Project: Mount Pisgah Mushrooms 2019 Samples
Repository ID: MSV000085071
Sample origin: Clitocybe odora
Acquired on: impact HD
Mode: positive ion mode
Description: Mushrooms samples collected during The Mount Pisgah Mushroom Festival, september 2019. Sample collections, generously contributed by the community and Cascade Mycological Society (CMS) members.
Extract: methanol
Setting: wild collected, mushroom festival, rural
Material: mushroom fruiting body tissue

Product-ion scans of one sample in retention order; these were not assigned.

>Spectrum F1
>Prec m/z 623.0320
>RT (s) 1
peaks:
623.032[999]
558.015[263]
541.007[75]
540.004[804]
478.984[36]
477.985[312]
475.990[175]
457.980[40]
455.983[157]
415.966[120]
413.970[100]
393.964[176]
373.958[36]
351.951[66]
331.944[62]
291.927[36]
289.932[42]
125.966[44]

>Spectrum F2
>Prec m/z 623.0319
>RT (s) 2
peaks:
623.032[999]
558.015[250]
541.005[93]
540.004[797]
477.984[276]
475.991[165]
457.979[43]
455.983[154]
415.966[91]
413.971[112]
395.959[38]
393.963[168]
353.948[36]
352.937[36]
351.952[72]
331.943[94]
290.914[34]
289.930[50]
287.936[36]

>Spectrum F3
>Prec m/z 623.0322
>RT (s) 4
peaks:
623.032[999]
558.015[245]
541.008[109]
540.004[805]
477.985[343]
475.991[200]
457.977[68]
455.983[150]
415.967[98]
413.970[126]
395.960[42]
393.964[218]
351.951[65]
331.943[115]
290.917[39]
289.931[43]

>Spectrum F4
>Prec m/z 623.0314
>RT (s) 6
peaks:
623.031[999]
559.018[43]
558.014[255]
541.007[97]
540.004[840]
477.986[310]
475.989[186]
457.981[47]
455.983[131]
415.966[87]
413.970[117]
393.963[169]
373.955[39]
353.946[38]
351.951[62]
331.944[75]
291.926[36]
289.931[50]

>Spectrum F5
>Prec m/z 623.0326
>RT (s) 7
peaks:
623.032[999]
558.015[307]
541.007[97]
540.004[865]
478.983[41]
477.985[328]
475.989[195]
457.978[55]
455.983[156]
415.966[103]
413.971[124]
393.963[173]
353.949[42]
351.952[69]
331.943[81]
289.930[55]
269.923[39]

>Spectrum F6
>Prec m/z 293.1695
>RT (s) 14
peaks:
293.168[430]
277.126[111]
260.098[263]
259.114[280]
257.146[500]
242.086[326]
234.117[213]
232.100[107]
216.106[928]
214.089[101]
198.093[568]
193.078[131]
173.119[376]
156.085[101]
154.063[110]
150.070[92]
144.078[96]
144.042[99]
131.104[222]
130.062[127]
128.045[121]
116.044[399]
114.075[999]
114.028[88]
97.048[161]
84.051[189]
72.049[121]
70.033[207]

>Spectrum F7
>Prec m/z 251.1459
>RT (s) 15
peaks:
251.144[133]
234.117[131]
217.109[86]
216.105[999]
215.122[103]
199.096[85]
198.093[749]
188.070[198]
180.081[91]
156.080[289]
155.057[54]
154.064[314]
150.066[63]
144.040[99]
143.034[79]
130.060[80]
128.047[93]
126.066[78]
124.050[54]
118.060[52]
114.062[64]
112.048[75]
110.045[53]
102.025[72]
84.051[223]
83.018[56]
72.049[361]
70.032[86]

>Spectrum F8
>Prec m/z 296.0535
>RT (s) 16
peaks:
296.053[69]
236.976[236]
217.109[37]
161.974[94]
116.046[33]
114.074[48]
105.081[32]
104.079[999]
86.066[276]
71.042[43]

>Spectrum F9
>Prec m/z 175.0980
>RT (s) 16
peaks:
158.069[124]
130.072[283]
116.045[106]
114.064[46]
114.028[234]
113.043[31]
113.007[31]
98.032[88]
88.045[43]
86.030[43]
84.051[43]
72.049[76]
71.035[59]
70.033[999]

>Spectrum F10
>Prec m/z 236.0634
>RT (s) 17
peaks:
236.061[167]
217.067[87]
216.107[71]
191.135[68]
188.069[69]
177.046[414]
176.035[62]
174.078[74]
162.021[999]
161.077[63]
159.056[67]
148.988[600]
148.088[69]
136.053[70]
132.038[116]
131.102[178]
127.013[61]
120.040[74]
118.097[249]
116.043[68]
114.071[64]
110.044[306]
97.044[62]
97.000[96]
87.014[96]
84.999[93]
84.049[126]
83.030[69]

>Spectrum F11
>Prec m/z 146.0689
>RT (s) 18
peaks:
146.068[213]
130.024[45]
128.057[73]
111.028[140]
104.044[88]
102.026[58]
87.014[611]
86.030[999]
85.019[39]
84.998[35]
84.050[387]
84.015[709]
83.030[54]
73.995[31]
69.002[94]

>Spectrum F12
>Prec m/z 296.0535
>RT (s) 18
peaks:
296.050[88]
260.100[100]
259.117[151]
242.090[108]
236.976[268]
236.133[73]
230.124[86]
216.104[55]
214.092[64]
211.091[59]
198.097[58]
187.088[64]
181.112[72]
179.007[56]
161.973[253]
158.060[79]
148.038[165]
130.025[135]
128.045[69]
116.044[286]
114.076[75]
110.043[57]
104.079[999]
102.027[93]
95.032[70]
86.067[243]
84.015[59]
70.033[115]

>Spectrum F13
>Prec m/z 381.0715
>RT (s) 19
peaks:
381.071[158]
345.156[69]
297.134[204]
295.116[72]
237.138[145]
236.134[999]
219.119[85]
217.105[95]
216.106[225]
199.096[84]
198.095[153]
191.082[74]
188.073[73]
186.059[84]
180.083[81]
175.097[74]
156.079[134]
156.054[101]
154.063[145]
150.069[180]
146.070[104]
142.063[189]
140.049[91]
128.046[101]
127.011[77]
116.044[91]
114.029[75]
110.045[97]

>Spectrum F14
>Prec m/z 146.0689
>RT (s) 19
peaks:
146.069[236]
130.024[50]
128.057[45]
111.027[107]
87.033[66]
87.014[481]
86.030[999]
84.998[31]
84.050[159]
84.014[929]
83.031[45]
69.000[93]

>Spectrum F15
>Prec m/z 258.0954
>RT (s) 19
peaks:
258.096[42]
184.054[443]
166.041[85]
125.017[65]
124.974[715]
124.014[999]
104.079[512]
98.956[110]
86.067[179]

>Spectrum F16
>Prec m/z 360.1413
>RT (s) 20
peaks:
163.038[215]
146.029[44]
145.026[894]
128.018[42]
127.014[637]
115.012[104]
109.001[174]
99.015[87]
97.000[330]
91.011[65]
87.015[37]
86.002[55]
84.998[999]
81.003[38]

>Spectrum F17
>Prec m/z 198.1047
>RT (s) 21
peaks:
181.077[190]
179.098[103]
165.080[38]
163.065[295]
161.086[56]
155.059[47]
149.084[43]
139.062[187]
137.047[66]
136.073[32]
135.067[197]
135.031[99]
122.055[97]
121.050[999]
111.027[41]
109.048[37]
107.032[66]
96.034[32]
95.032[725]
94.036[74]

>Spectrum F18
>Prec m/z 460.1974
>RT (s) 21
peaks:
187.087[45]
185.077[32]
175.099[42]
137.021[31]
129.078[40]
123.030[35]
120.039[198]
119.063[69]
118.060[999]
116.044[157]
102.027[45]
72.049[373]

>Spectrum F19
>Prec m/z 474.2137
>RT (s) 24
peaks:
389.047[32]
268.090[40]
152.034[59]
137.022[124]
136.038[88]
133.080[87]
132.077[999]
87.070[35]
86.066[572]

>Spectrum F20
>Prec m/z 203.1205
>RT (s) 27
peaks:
186.080[36]
186.058[55]
158.095[67]
157.053[33]
142.063[53]
142.027[154]
140.082[31]
140.046[36]
130.040[50]
128.045[30]
114.028[358]
98.068[43]
96.015[30]
87.069[51]
86.066[999]
84.052[37]
84.014[94]
69.038[76]
68.017[53]

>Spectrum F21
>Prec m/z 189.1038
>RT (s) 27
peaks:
187.086[34]
149.049[51]
148.077[35]
145.079[33]
145.052[33]
144.078[181]
142.099[143]
142.062[54]
132.057[34]
130.059[46]
128.046[38]
124.085[41]
116.042[53]
106.036[31]
100.048[149]
98.069[45]
88.009[67]
86.066[999]
86.031[50]
85.034[75]
84.051[180]
82.034[81]
81.038[33]
72.049[63]
70.031[47]
69.038[52]

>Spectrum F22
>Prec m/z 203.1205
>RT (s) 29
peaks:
159.097[36]
158.095[842]
144.076[39]
142.062[33]
142.026[435]
115.031[69]
114.028[999]
99.071[44]
98.068[541]
98.030[31]
96.016[148]
90.026[77]
86.067[357]
84.051[62]
84.014[413]
70.034[46]
69.038[56]
68.017[224]

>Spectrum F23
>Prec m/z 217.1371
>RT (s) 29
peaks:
183.075[53]
139.082[71]
138.077[35]
116.044[411]
114.028[47]
86.066[37]
84.051[32]
73.052[39]
72.049[999]
70.033[240]

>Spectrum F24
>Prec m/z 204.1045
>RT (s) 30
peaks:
159.100[76]
158.095[999]
142.026[133]
128.046[32]
116.082[51]
115.030[34]
114.028[356]
102.027[66]
99.071[54]
98.068[839]
96.015[56]
90.026[110]
88.009[31]
86.067[83]
84.050[31]
84.014[151]
70.032[72]
69.037[120]
68.017[136]

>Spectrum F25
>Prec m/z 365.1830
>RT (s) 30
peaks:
329.160[55]
311.148[31]
281.136[187]
230.123[164]
212.110[66]
196.114[31]
168.044[36]
166.065[404]
164.085[116]
149.036[35]
142.026[80]
131.024[49]
121.058[53]
120.055[999]
103.026[35]
86.066[32]

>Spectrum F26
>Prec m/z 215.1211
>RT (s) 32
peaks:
183.074[91]
182.072[728]
181.041[40]
168.116[50]
168.092[118]
163.027[49]
154.073[97]
153.042[66]
140.046[41]
139.081[82]
138.078[818]
136.062[99]
135.031[67]
122.054[71]
121.050[485]
117.048[32]
116.044[999]
104.022[33]
99.039[61]
96.052[66]
95.032[139]
94.036[81]
86.068[39]
84.050[49]
72.049[592]
70.033[498]

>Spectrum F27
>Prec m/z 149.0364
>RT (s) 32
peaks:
131.028[40]
107.021[46]
106.019[34]
105.016[216]
104.029[72]
103.026[999]
95.020[236]
93.040[92]
91.025[199]
84.014[69]
79.024[192]
78.010[43]
77.008[381]

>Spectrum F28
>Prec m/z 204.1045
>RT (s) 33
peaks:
159.098[75]
158.095[999]
142.026[60]
132.076[39]
116.044[92]
114.028[236]
102.027[107]
98.068[324]
96.016[32]
88.010[83]
86.066[154]
84.014[70]
68.017[32]

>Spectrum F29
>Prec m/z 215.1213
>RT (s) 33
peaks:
182.072[268]
181.040[48]
168.116[67]
168.092[50]
154.078[32]
153.041[53]
139.081[32]
138.079[345]
136.062[42]
122.034[30]
121.050[212]
116.044[999]
99.040[101]
95.033[50]
94.036[32]
86.066[60]
72.049[365]
70.033[476]

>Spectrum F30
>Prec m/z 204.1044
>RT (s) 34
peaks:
159.099[69]
158.095[999]
142.027[47]
132.076[31]
116.045[70]
114.028[212]
102.027[117]
98.068[291]
96.015[32]
88.009[93]
86.066[165]
84.014[100]
68.017[37]

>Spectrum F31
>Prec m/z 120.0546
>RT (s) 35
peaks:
120.055[162]
118.038[126]
105.017[321]
104.029[128]
103.026[999]
102.019[115]
96.025[33]
95.020[360]
92.027[54]
91.025[425]
78.013[36]
77.007[531]
65.006[33]

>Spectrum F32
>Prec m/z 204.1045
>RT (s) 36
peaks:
159.099[61]
158.095[999]
142.026[48]
116.044[73]
114.028[148]
102.027[120]
98.068[294]
88.009[95]
86.066[201]
84.014[78]
68.017[32]

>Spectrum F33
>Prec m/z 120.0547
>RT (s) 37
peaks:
120.055[158]
118.038[113]
105.017[307]
104.029[183]
103.026[999]
102.022[55]
95.021[249]
93.040[92]
92.029[42]
91.025[413]
77.008[495]

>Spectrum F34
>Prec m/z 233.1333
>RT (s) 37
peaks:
187.124[215]
173.059[56]
172.074[45]
169.112[67]
168.117[172]
159.069[160]
142.098[162]
140.045[42]
132.077[405]
130.042[37]
126.066[44]
124.085[64]
121.049[40]
120.055[226]
114.075[38]
113.043[44]
110.045[55]
103.026[96]
101.043[43]
100.048[41]
99.040[143]
87.069[68]
86.066[999]
86.003[44]
84.998[265]
84.015[102]
74.028[931]
69.037[49]

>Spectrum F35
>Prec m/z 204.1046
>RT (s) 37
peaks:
159.098[83]
158.095[999]
142.026[49]
132.077[155]
116.044[120]
114.028[106]
102.027[185]
98.067[307]
88.009[112]
87.069[50]
86.066[486]
84.014[73]

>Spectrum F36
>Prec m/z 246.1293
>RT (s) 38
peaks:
212.073[171]
187.088[119]
169.075[40]
167.069[51]
166.064[585]
156.079[50]
155.096[89]
142.081[77]
141.078[999]
138.066[54]
132.075[59]
124.014[183]
120.055[32]
116.044[75]
114.082[40]
113.080[442]
109.996[623]
97.996[127]
87.025[132]
86.066[194]
85.009[68]
84.051[43]
69.037[48]

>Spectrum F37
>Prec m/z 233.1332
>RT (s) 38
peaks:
187.124[176]
173.059[70]
169.113[89]
168.116[52]
159.069[48]
144.079[68]
142.099[103]
141.113[30]
133.080[33]
132.077[384]
126.101[30]
120.055[115]
110.045[55]
103.026[42]
101.044[32]
100.048[36]
99.039[50]
87.070[39]
86.066[999]
86.002[34]
84.998[633]
84.051[58]
84.014[79]
74.028[954]

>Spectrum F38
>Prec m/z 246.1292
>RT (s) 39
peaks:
212.072[83]
187.088[117]
167.067[39]
166.064[456]
155.094[79]
142.081[83]
141.079[999]
132.077[46]
124.014[112]
116.043[195]
114.082[48]
113.080[497]
111.000[46]
109.997[568]
104.024[46]
100.994[31]
100.047[32]
100.011[38]
97.995[124]
96.052[34]
87.025[113]
86.067[288]
85.010[89]
84.050[58]
84.014[33]
70.033[70]
69.037[46]

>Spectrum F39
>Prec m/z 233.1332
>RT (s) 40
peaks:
187.124[121]
173.058[36]
169.113[87]
159.071[36]
144.079[50]
143.095[48]
142.099[95]
132.077[286]
126.102[32]
120.055[156]
110.043[40]
101.043[32]
99.038[31]
86.067[779]
84.998[586]
84.050[44]
84.014[52]
74.029[999]

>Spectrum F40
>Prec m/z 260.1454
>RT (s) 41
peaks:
243.118[84]
242.134[442]
214.126[122]
198.110[48]
197.109[480]
196.125[176]
184.053[64]
158.095[198]
154.063[40]
152.083[65]
140.047[80]
132.077[522]
130.025[38]
129.040[116]
128.045[158]
124.975[119]
110.042[49]
104.079[78]
102.027[149]
101.043[43]
98.068[46]
87.070[48]
86.067[793]
85.017[53]
84.051[44]
84.014[999]
83.030[358]
70.034[42]

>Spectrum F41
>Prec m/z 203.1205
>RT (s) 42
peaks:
159.068[43]
158.095[101]
144.080[33]
142.062[35]
132.076[320]
126.031[36]
87.070[57]
86.066[999]

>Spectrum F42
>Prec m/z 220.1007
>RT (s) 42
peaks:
205.017[35]
202.087[80]
187.005[145]
184.077[55]
142.061[91]
124.049[288]
120.055[999]
103.026[239]
97.995[125]
96.051[35]
95.020[92]
93.039[34]
90.025[131]
86.066[54]
85.035[64]

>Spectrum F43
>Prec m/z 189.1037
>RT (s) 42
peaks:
173.085[41]
149.083[58]
143.094[38]
132.077[167]
130.097[106]
87.069[35]
86.066[999]
84.052[40]
72.049[36]

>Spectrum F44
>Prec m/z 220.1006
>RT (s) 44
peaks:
205.017[98]
202.090[46]
188.006[31]
187.005[225]
176.086[53]
158.072[61]
148.052[30]
142.062[74]
133.064[35]
131.009[36]
130.041[36]
124.050[150]
120.055[999]
119.047[78]
118.039[31]
112.085[32]
110.045[48]
105.042[38]
103.026[325]
97.995[80]
95.022[66]
93.042[32]
90.025[44]
85.035[32]
72.012[31]

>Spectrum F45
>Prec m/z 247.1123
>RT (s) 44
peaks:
212.074[52]
201.104[212]
199.090[65]
187.088[102]
183.094[52]
169.076[48]
166.064[371]
156.079[180]
155.097[63]
142.082[62]
141.078[999]
138.066[100]
132.078[365]
125.044[74]
124.014[147]
120.054[66]
116.043[320]
113.081[479]
109.997[519]
104.025[196]
100.011[84]
97.995[81]
88.010[369]
86.066[997]
85.010[66]
84.051[50]
70.033[98]
69.996[51]

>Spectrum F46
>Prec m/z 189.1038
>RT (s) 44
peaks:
173.085[119]
149.084[182]
149.042[46]
148.066[49]
145.054[76]
132.077[174]
130.099[78]
130.067[34]
128.049[32]
118.039[81]
117.032[36]
112.048[35]
109.039[37]
95.022[34]
87.071[33]
86.067[999]
85.054[32]
84.051[90]

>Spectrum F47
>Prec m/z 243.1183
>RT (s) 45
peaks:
241.139[210]
224.074[93]
223.126[103]
198.113[199]
197.109[999]
183.034[82]
182.024[212]
179.097[823]
178.067[78]
166.065[92]
164.011[184]
154.051[119]
151.100[174]
149.049[81]
141.077[84]
141.041[77]
136.014[101]
132.076[125]
123.030[87]
121.050[111]
113.080[89]
110.045[104]
109.996[117]
95.031[200]
86.067[455]
84.051[89]
84.014[308]
70.033[314]

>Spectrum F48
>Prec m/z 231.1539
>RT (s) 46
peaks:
173.059[63]
144.079[77]
116.045[106]
87.070[45]
86.066[867]
86.002[53]
84.998[999]
84.050[50]
74.029[82]
72.049[46]
70.033[107]
69.038[66]

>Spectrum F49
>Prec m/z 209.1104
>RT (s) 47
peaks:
209.110[115]
191.098[187]
163.101[56]
150.088[91]
149.084[999]

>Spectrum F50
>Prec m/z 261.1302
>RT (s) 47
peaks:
245.037[38]
243.118[60]
214.125[106]
198.111[37]
197.109[377]
196.113[57]
175.099[45]
158.071[71]
157.054[64]
154.063[57]
152.083[41]
141.043[42]
140.046[153]
133.077[37]
132.077[415]
129.044[72]
128.045[39]
116.045[128]
110.042[61]
103.028[37]
102.027[248]
98.031[38]
87.070[54]
86.067[706]
85.019[71]
84.998[40]
84.050[54]
84.014[999]

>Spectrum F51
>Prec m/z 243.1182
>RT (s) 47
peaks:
241.140[206]
224.072[94]
198.111[162]
197.110[999]
182.024[353]
180.100[114]
179.132[72]
179.097[611]
164.014[164]
154.049[200]
151.100[238]
149.047[77]
141.078[78]
141.042[88]
140.083[76]
139.098[70]
136.015[112]
132.077[115]
124.998[81]
123.029[67]
121.050[79]
110.043[95]
96.039[70]
95.032[89]
86.067[265]
84.051[90]
84.014[126]
70.033[69]
